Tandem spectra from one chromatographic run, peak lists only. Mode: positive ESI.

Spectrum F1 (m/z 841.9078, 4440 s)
{"m_z": [184.076, 351.411, 393.464, 407.498, 435.514, 449.473, 463.565, 477.668, 491.592, 505.671, 517.676, 519.658, 533.743, 547.642, 561.687, 575.692, 589.739, 601.854, 603.682, 617.823, 631.756, 645.861, 659.759, 673.846, 687.814, 697.961, 701.818, 715.858, 730.020, 743.894, 757.907, 771.893, 785.971, 815.082, 823.981, 824.883], "ab": [4, 4, 4, 4, 6, 6, 7, 5, 8, 6, 4, 6, 5, 8, 8, 10, 7, 5, 12, 9, 7, 8, 8, 8, 7, 4, 7, 13, 9, 7, 11, 10, 5, 6, 100, 11]}

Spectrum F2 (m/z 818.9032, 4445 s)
{"m_z": [184.078, 534.711, 562.693, 590.814, 633.693, 758.932, 772.942, 801.068, 801.992, 802.812], "ab": [3, 2, 4, 4, 3, 2, 3, 35, 100, 2]}

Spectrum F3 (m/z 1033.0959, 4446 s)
{"m_z": [106.901, 109.101, 115.075, 120.009, 204.102, 213.796, 225.952, 470.128, 490.598, 631.442, 895.874, 1015.031], "ab": [34, 54, 100, 47, 91, 35, 38, 37, 38, 41, 48, 62]}

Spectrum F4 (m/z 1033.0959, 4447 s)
{"m_z": [220.254, 649.808, 650.717, 723.820, 731.884, 732.921, 733.903, 759.857, 761.989, 879.199, 907.183, 922.232, 945.263, 956.606, 962.186, 963.319, 964.311, 968.302, 970.314, 973.110, 975.169, 977.147, 978.083, 980.285, 981.695, 984.019, 991.210, 997.218, 998.278, 1000.038, 1001.164, 1003.033, 1004.084, 1014.205, 1015.224, 1016.167], "ab": [6, 9, 5, 5, 9, 8, 8, 8, 8, 10, 7, 6, 6, 6, 10, 7, 6, 14, 14, 9, 10, 22, 5, 17, 7, 27, 10, 17, 22, 63, 5, 7, 6, 8, 100, 44]}

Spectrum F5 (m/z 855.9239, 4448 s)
{"m_z": [323.375, 365.437, 407.465, 463.568, 491.673, 505.678, 519.750, 533.672, 547.805, 561.784, 575.820, 587.858, 589.840, 600.790, 601.820, 603.831, 617.813, 631.773, 645.863, 659.862, 673.851, 687.884, 701.897, 716.013, 729.931, 743.995, 757.938, 771.991, 786.082, 798.125, 800.068, 811.979, 819.968, 829.157, 838.021, 838.879], "ab": [3, 4, 3, 6, 6, 7, 7, 6, 9, 11, 9, 8, 10, 4, 5, 10, 11, 10, 10, 10, 12, 13, 11, 8, 12, 8, 11, 13, 11, 8, 10, 4, 4, 4, 100, 13]}

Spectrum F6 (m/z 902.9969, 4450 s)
{"m_z": [590.801, 601.715, 603.695, 629.782, 650.871, 843.887, 845.097, 856.949, 868.170, 884.011, 885.237, 886.118], "ab": [2, 4, 23, 2, 6, 2, 4, 2, 6, 7, 50, 100]}

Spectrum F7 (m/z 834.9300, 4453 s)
{"m_z": [97.102, 109.101, 124.999, 139.048, 162.797, 184.073, 210.810, 212.995, 227.873, 260.800, 268.299, 286.784, 296.332, 324.360, 338.378, 445.728, 576.641, 736.771, 798.416, 816.919], "ab": [4, 3, 4, 2, 2, 100, 3, 2, 3, 3, 11, 2, 3, 4, 4, 2, 4, 7, 3, 7]}

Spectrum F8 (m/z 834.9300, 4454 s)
{"m_z": [183.981, 281.206, 282.195, 355.044, 356.283, 357.300, 358.337, 474.417, 505.321, 535.860, 549.618, 554.679, 566.698, 567.701, 575.516, 578.817, 582.741, 635.470, 636.815, 638.970, 649.722, 661.902, 680.878, 738.096, 745.130, 746.715, 760.851, 774.673, 775.706, 776.777, 778.971, 799.972, 805.041, 816.905, 817.942, 819.011], "ab": [12, 5, 6, 10, 19, 9, 6, 5, 5, 9, 8, 4, 5, 5, 5, 5, 4, 5, 5, 8, 4, 4, 47, 6, 5, 4, 5, 7, 6, 10, 5, 11, 6, 75, 100, 5]}

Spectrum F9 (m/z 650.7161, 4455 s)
{"m_z": [329.065, 357.422, 371.218, 413.474, 436.675, 440.731, 478.737, 480.742, 492.691, 496.661, 520.726, 522.656, 538.639, 562.777, 576.822, 580.865, 590.774, 592.695, 594.749, 604.843, 606.842, 618.860, 632.806, 633.806], "ab": [59, 5, 3, 3, 4, 2, 8, 5, 19, 100, 14, 3, 7, 20, 9, 2, 4, 2, 24, 4, 2, 3, 48, 12]}

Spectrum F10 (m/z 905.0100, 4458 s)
{"m_z": [356.441, 372.459, 549.609, 577.615, 603.592, 604.674, 605.631, 606.689, 631.754, 659.737, 844.802, 845.764, 870.107, 873.213, 886.504, 887.250, 888.074, 889.022], "ab": [6, 2, 2, 7, 11, 5, 25, 2, 3, 3, 4, 2, 2, 2, 16, 42, 100, 2]}

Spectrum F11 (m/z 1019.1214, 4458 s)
{"m_z": [95.086, 109.101, 110.871, 123.117, 141.087, 189.103, 212.981, 289.322, 307.082, 329.804, 346.238, 454.330, 583.341, 612.719, 862.493, 937.674, 1001.049], "ab": [66, 66, 50, 46, 34, 44, 38, 43, 44, 38, 46, 44, 42, 37, 42, 39, 100]}

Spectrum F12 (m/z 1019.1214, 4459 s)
{"m_z": [605.630, 607.754, 633.777, 689.809, 691.894, 717.891, 719.818, 745.813, 959.004, 964.026, 966.243, 970.153, 983.273, 984.266, 1001.217, 1002.248], "ab": [19, 4, 2, 3, 4, 18, 12, 8, 3, 6, 3, 3, 7, 8, 100, 8]}

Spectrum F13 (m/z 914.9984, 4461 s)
{"m_z": [536.810, 574.870, 590.730, 592.843, 603.723, 606.813, 630.773, 631.846, 644.692, 646.801, 648.877, 662.882, 732.950, 747.019, 775.121, 789.146, 816.146, 817.052, 830.558, 831.174, 843.163, 855.043, 855.997, 857.104, 857.955, 859.020, 865.098, 868.861, 871.115, 873.173, 879.043, 880.134, 883.085, 896.304, 897.167, 898.131], "ab": [3, 6, 6, 5, 3, 3, 11, 3, 2, 4, 3, 4, 2, 2, 4, 3, 2, 13, 2, 8, 2, 5, 2, 12, 3, 8, 4, 4, 3, 9, 15, 33, 6, 8, 100, 83]}

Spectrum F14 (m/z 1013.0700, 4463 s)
{"m_z": [324.367, 588.671, 605.663, 688.860, 689.911, 690.862, 715.876, 729.079, 733.424, 744.896, 746.801, 789.032, 925.168, 939.128, 941.165, 952.569, 953.387, 955.315, 956.156, 957.212, 960.242, 966.967, 968.126, 969.172, 971.284, 977.189, 978.263, 981.306, 985.302, 995.213, 996.175, 997.037, 997.988], "ab": [2, 2, 2, 3, 4, 2, 3, 2, 2, 3, 4, 2, 2, 3, 2, 3, 8, 6, 3, 11, 2, 4, 4, 3, 2, 14, 12, 4, 4, 100, 23, 2, 3]}

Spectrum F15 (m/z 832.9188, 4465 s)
{"m_z": [184.074, 281.132, 328.351, 355.171, 356.326, 590.786, 773.691, 774.797, 787.093, 798.123, 815.078, 816.048], "ab": [4, 3, 5, 10, 10, 3, 3, 3, 5, 3, 42, 100]}

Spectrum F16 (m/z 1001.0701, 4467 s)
{"m_z": [538.686, 618.859, 660.949, 676.867, 908.254, 927.218, 940.207, 941.148, 942.002, 943.093, 948.226, 953.507, 955.220, 956.404, 959.185, 965.190, 966.215, 967.362, 969.262, 971.422, 982.605, 983.243, 984.187], "ab": [3, 3, 3, 9, 2, 16, 2, 4, 2, 3, 7, 3, 2, 2, 2, 11, 100, 4, 6, 2, 6, 64, 25]}

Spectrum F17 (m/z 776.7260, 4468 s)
{"m_z": [97.101, 106.901, 107.085, 111.116, 119.085, 123.116, 133.085, 184.073, 185.076, 186.077, 254.281, 268.302, 272.293, 282.313, 294.315, 296.331, 300.325, 356.351, 385.273, 387.285, 392.291, 520.577, 576.641, 653.231, 730.777, 758.840, 776.736], "ab": [4, 2, 2, 3, 2, 3, 2, 100, 7, 2, 2, 3, 9, 3, 3, 6, 19, 2, 18, 5, 4, 4, 2, 2, 4, 3, 13]}

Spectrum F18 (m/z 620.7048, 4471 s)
{"m_z": [619.693, 620.356, 620.403, 620.449, 620.496, 620.543, 620.705, 620.869, 620.917, 620.964, 621.010, 621.057, 621.104], "ab": [13, 1, 1, 1, 1, 1, 100, 1, 1, 1, 1, 1, 1]}

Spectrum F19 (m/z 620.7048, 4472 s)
{"m_z": [602.690], "ab": [100]}

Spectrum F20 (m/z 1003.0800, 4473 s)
{"m_z": [97.988, 112.844, 118.079, 184.073, 203.142, 259.315, 327.877, 382.731, 474.706, 536.593, 737.409, 904.790, 930.982, 984.957], "ab": [18, 18, 15, 100, 28, 16, 17, 21, 21, 16, 18, 17, 17, 22]}

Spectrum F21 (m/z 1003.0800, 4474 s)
{"m_z": [590.491, 603.679, 679.132, 693.111, 718.298, 745.855, 756.931, 772.614, 837.186, 839.865, 841.700, 843.675, 847.033, 890.985, 899.432, 905.238, 915.308, 920.720, 929.144, 933.185, 939.598, 943.133, 944.037, 944.871, 945.488, 947.128, 949.301, 950.302, 956.213, 959.240, 967.557, 968.314, 969.081, 971.026, 985.184, 986.225], "ab": [2, 2, 3, 3, 3, 3, 2, 3, 3, 3, 3, 3, 2, 5, 3, 3, 2, 4, 7, 3, 4, 8, 4, 5, 4, 4, 2, 11, 3, 2, 12, 87, 3, 3, 48, 100]}

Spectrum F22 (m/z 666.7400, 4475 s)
{"m_z": [648.027, 649.060], "ab": [100, 6]}

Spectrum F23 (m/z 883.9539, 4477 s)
{"m_z": [491.587, 505.530, 519.602, 547.652, 558.705, 559.783, 561.687, 575.752, 589.755, 603.804, 617.722, 631.790, 643.855, 645.866, 659.894, 673.956, 687.895, 697.334, 701.963, 715.750, 729.965, 743.986, 758.031, 771.951, 781.901, 795.923, 799.999, 809.880, 814.084, 823.930, 828.120, 852.118, 855.122, 857.139, 866.023, 867.025], "ab": [4, 5, 6, 6, 5, 4, 7, 4, 6, 6, 6, 10, 5, 8, 7, 12, 7, 4, 6, 4, 8, 7, 7, 5, 5, 4, 7, 4, 9, 3, 6, 4, 5, 10, 100, 12]}

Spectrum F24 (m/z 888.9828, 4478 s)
{"m_z": [356.419, 566.755, 576.807, 577.727, 589.814, 594.865, 620.796, 622.753, 632.825, 660.890, 829.132, 830.787, 853.068, 854.098, 855.256, 857.290, 871.029, 872.050, 872.921], "ab": [3, 4, 6, 4, 2, 4, 2, 2, 3, 2, 6, 2, 4, 8, 3, 2, 50, 100, 3]}

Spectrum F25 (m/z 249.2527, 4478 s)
{"m_z": [118.122, 132.138], "ab": [38, 100]}

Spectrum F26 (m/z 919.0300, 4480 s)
{"m_z": [562.778, 563.683, 564.480, 565.752, 578.441, 591.602, 592.995, 594.973, 628.008, 662.630, 667.598, 800.542, 831.652, 833.621, 836.568, 841.106, 858.941, 859.893, 860.823, 863.309, 865.936, 872.920, 875.101, 883.057, 884.112, 887.229, 900.362, 901.087, 902.056, 903.127], "ab": [6, 5, 2, 4, 2, 4, 3, 3, 2, 3, 5, 2, 4, 2, 2, 3, 12, 2, 3, 5, 2, 3, 3, 6, 14, 4, 13, 52, 100, 3]}

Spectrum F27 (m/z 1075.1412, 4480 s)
{"m_z": [95.058, 95.085, 106.898, 109.101, 115.075, 123.115, 161.183, 185.006, 187.123, 191.179, 204.100, 220.132, 238.154, 321.277, 368.848, 481.186, 544.846, 592.978, 637.326, 717.551, 719.452, 770.455, 860.740, 931.853, 1018.923, 1057.075], "ab": [33, 65, 41, 67, 100, 37, 37, 34, 29, 52, 45, 49, 31, 37, 37, 39, 39, 30, 37, 40, 33, 30, 48, 37, 45, 94]}

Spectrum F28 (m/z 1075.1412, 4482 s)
{"m_z": [569.646, 611.391, 642.778, 766.891, 807.112, 821.998, 892.084, 893.093, 943.240, 950.262, 953.324, 968.085, 980.901, 982.398, 987.192, 990.326, 997.963, 1004.200, 1005.260, 1006.398, 1010.308, 1012.210, 1015.177, 1015.969, 1017.061, 1019.086, 1020.245, 1022.278, 1024.524, 1026.716, 1028.111, 1029.206, 1039.265, 1040.268, 1057.192, 1058.202], "ab": [4, 8, 5, 4, 4, 4, 5, 10, 4, 4, 5, 5, 5, 4, 5, 7, 28, 5, 6, 4, 6, 21, 23, 10, 7, 7, 4, 14, 4, 4, 100, 5, 12, 16, 74, 23]}

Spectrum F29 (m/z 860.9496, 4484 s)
{"m_z": [356.428, 801.073, 842.358, 843.125, 844.020, 844.979], "ab": [3, 3, 5, 17, 100, 3]}

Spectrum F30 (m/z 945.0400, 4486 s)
{"m_z": [620.886, 676.813, 887.050, 910.197, 926.490, 927.306, 928.147], "ab": [2, 4, 4, 8, 11, 35, 100]}

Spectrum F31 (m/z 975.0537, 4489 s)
{"m_z": [940.256, 956.500, 957.328, 958.189, 958.943], "ab": [4, 2, 7, 100, 3]}

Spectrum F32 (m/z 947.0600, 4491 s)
{"m_z": [372.373, 591.528, 634.917, 645.669, 646.787, 741.952, 792.889, 873.204, 884.072, 885.856, 886.898, 887.882, 888.870, 899.186, 901.105, 911.062, 912.138, 912.931, 915.162, 928.515, 929.294, 930.208], "ab": [4, 2, 2, 2, 2, 2, 2, 2, 5, 3, 7, 3, 3, 2, 3, 3, 4, 2, 2, 22, 60, 100]}

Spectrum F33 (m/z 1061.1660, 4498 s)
{"m_z": [106.898, 109.100, 111.116, 128.984, 146.168, 166.114, 202.993, 371.209, 384.329, 528.271, 607.146, 645.351, 652.498, 660.289, 785.451, 937.282], "ab": [93, 100, 94, 79, 86, 78, 75, 85, 77, 87, 78, 84, 78, 83, 76, 87]}

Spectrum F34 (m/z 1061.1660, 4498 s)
{"m_z": [1006.101, 1025.392, 1026.193, 1043.248, 1044.264], "ab": [5, 4, 5, 100, 6]}

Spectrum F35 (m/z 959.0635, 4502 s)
{"m_z": [603.823, 631.802, 634.857, 648.948, 659.818, 687.857, 860.938, 881.330, 899.052, 899.943, 901.310, 903.150, 906.136, 922.631, 923.299, 924.219, 940.350, 941.196, 942.150], "ab": [3, 3, 2, 3, 3, 2, 4, 3, 8, 2, 3, 3, 2, 2, 5, 20, 10, 55, 100]}

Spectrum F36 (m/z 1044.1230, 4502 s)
{"m_z": [95.882, 123.117, 365.041, 617.102, 741.853, 876.367], "ab": [58, 100, 61, 64, 68, 75]}

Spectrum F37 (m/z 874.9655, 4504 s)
{"m_z": [106.897, 184.073, 185.076, 186.077, 562.625, 590.659, 618.689, 646.722, 856.951, 857.961, 874.966], "ab": [1, 22, 3, 2, 3, 2, 2, 1, 4, 1, 100]}

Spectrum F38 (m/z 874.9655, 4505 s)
{"m_z": [184.040, 562.684, 575.731, 577.778, 590.875, 591.762, 601.587, 603.766, 618.932, 689.703, 814.899, 828.955, 839.940, 855.927, 857.083, 858.075], "ab": [5, 6, 9, 3, 3, 3, 5, 3, 7, 11, 6, 4, 4, 4, 56, 100]}

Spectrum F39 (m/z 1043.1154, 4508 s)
{"m_z": [116.937, 144.073, 168.876, 184.073, 274.147, 319.885, 321.701, 403.902, 451.010, 538.587, 543.364, 560.885, 653.251, 671.930, 703.193, 735.673, 769.716, 788.516, 884.092, 939.238, 1025.114], "ab": [11, 12, 11, 100, 10, 13, 13, 10, 11, 24, 11, 11, 12, 12, 12, 12, 11, 13, 12, 12, 20]}

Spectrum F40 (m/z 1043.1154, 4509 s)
{"m_z": [538.731, 687.801, 700.981, 715.760, 719.047, 774.843, 790.488, 950.163, 954.260, 969.309, 983.096, 984.151, 985.227, 990.267, 996.305, 1001.063, 1007.410, 1008.214, 1009.013, 1025.167, 1026.161, 1027.003], "ab": [3, 8, 2, 5, 4, 2, 3, 2, 2, 8, 6, 2, 5, 11, 2, 3, 10, 100, 8, 32, 47, 3]}

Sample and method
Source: Homo sapiens
MS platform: LTQ Orbitrap Velos
Preparation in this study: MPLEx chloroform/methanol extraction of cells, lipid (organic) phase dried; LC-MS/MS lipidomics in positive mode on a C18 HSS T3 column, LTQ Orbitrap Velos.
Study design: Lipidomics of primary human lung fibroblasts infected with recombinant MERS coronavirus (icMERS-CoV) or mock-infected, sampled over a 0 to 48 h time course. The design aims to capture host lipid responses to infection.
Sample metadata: material: primary lung fibroblasts; treatment: mock infection (control); method: lipidomics LC-MS/MS, HSST3 column, positive mode; time: 48 h
Dataset: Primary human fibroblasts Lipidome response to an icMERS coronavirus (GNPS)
